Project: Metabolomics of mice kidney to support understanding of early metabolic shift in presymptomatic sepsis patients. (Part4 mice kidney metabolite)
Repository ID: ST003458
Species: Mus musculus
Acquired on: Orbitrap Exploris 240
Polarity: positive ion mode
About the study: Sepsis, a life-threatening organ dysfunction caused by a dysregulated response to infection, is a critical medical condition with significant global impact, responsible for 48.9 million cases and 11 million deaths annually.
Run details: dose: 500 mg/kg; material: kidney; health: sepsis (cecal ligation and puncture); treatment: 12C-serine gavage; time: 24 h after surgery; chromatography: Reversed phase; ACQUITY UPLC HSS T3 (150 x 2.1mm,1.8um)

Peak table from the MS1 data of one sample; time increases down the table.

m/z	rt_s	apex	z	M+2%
489.257	339	4.8e5	-	-
512.290	339	4.6e5	3	-
340.198	339	4.2e5	-	-
381.711	339	3.9e5	-	-
460.259	339	3.6e5	-	-
332.182	339	3.6e5	-	-
459.293	339	3.5e5	-	-
275.100	339	2.7e6	1	-
295.129	339	2.3e6	1	-
505.230	339	1.9e6	1	-
136.076	339	1.6e6	-	-
385.735	339	1.4e6	2	-
320.182	339	9.6e5	-	-
342.164	339	5.9e5	-	-
236.092	339	5.0e5	-	-
427.248	339	4.7e5	-	-
279.198	339	4.4e5	-	-
291.074	339	4.1e5	-	-
446.273	339	3.8e5	-	-
499.317	340	7.3e5	2	-
637.821	340	6.4e5	2	-
692.043	340	6.2e5	3	-
324.192	340	4.1e5	-	-
154.050	340	3.8e5	-	-
334.186	341	2.1e6	-	-
549.781	341	1.1e6	2	-
133.086	341	9.5e5	-	-
89.060	341	9.5e5	-	-
449.790	341	9.4e5	2	-
409.207	341	9.1e5	-	-
398.142	341	7.6e5	-	-
303.132	341	7.1e5	-	-
329.716	341	6.9e5	-	-
319.140	341	6.6e5	-	-
217.105	341	6.3e5	-	-
317.210	341	6.0e5	3	-
430.278	341	4.6e5	-	-
475.312	341	4.6e5	-	-
345.213	341	4.2e5	-	-
461.236	341	4.1e5	-	-
665.880	341	3.6e5	-	-
177.112	341	3.5e5	-	-
359.240	341	2.2e6	-	-
241.116	341	1.9e6	-	-
292.133	341	1.8e6	-	-
356.758	341	1.8e6	2	-
401.287	341	1.6e6	1	-
189.123	341	9.4e5	-	-
399.185	341	9.4e5	-	-
346.137	341	8.6e5	-	-
501.315	341	7.1e5	-	-
173.128	341	6.8e5	-	-
706.352	341	6.3e5	-	-
473.308	341	5.8e5	-	-
274.176	341	5.8e5	-	-
382.245	341	5.5e5	-	-
317.182	341	5.4e5	-	-
201.123	341	5.4e5	-	-
389.251	341	5.1e5	-	-
143.118	341	5.0e5	-	-
354.166	341	4.8e5	-	-
494.261	342	2.7e6	-	-
418.907	342	2.2e6	3	-
627.857	342	1.6e6	2	-
375.729	342	1.3e6	2	-
608.972	342	1.3e6	3	-
377.203	342	1.1e6	-	-
377.146	342	9.0e5	1	-
529.822	342	8.7e5	2	-
444.294	342	7.8e5	-	-
373.208	342	7.2e5	1	-
100.076	342	6.3e5	-	-
505.737	342	5.4e5	-	-
418.266	342	5.4e5	-	-
659.024	342	4.8e5	3	-
446.225	342	4.2e5	-	-
252.158	343	1.1e6	-	-
547.310	343	6.1e5	-	-
510.236	343	5.3e5	-	-
322.708	343	4.9e5	-	-
408.253	343	4.7e5	-	-
537.818	343	4.6e5	-	-
437.253	343	3.9e5	-	-
325.193	343	3.7e5	-	-
233.150	343	2.6e6	-	-
318.202	343	2.0e6	1	-
502.299	343	1.4e6	1	-
546.794	343	1.4e6	1	-
571.357	343	6.3e5	-	-
430.303	343	6.2e5	-	-
305.171	343	6.2e5	2	-
221.092	343	6.2e5	-	-
334.197	343	4.8e5	-	-
609.336	343	4.7e5	-	-
466.628	343	4.6e5	3	-
565.259	343	4.2e5	-	-
407.214	343	4.0e5	-	-
817.405	343	4.0e5	1	-
348.177	343	3.7e5	-	-
72.081	344	2.5e6	-	-
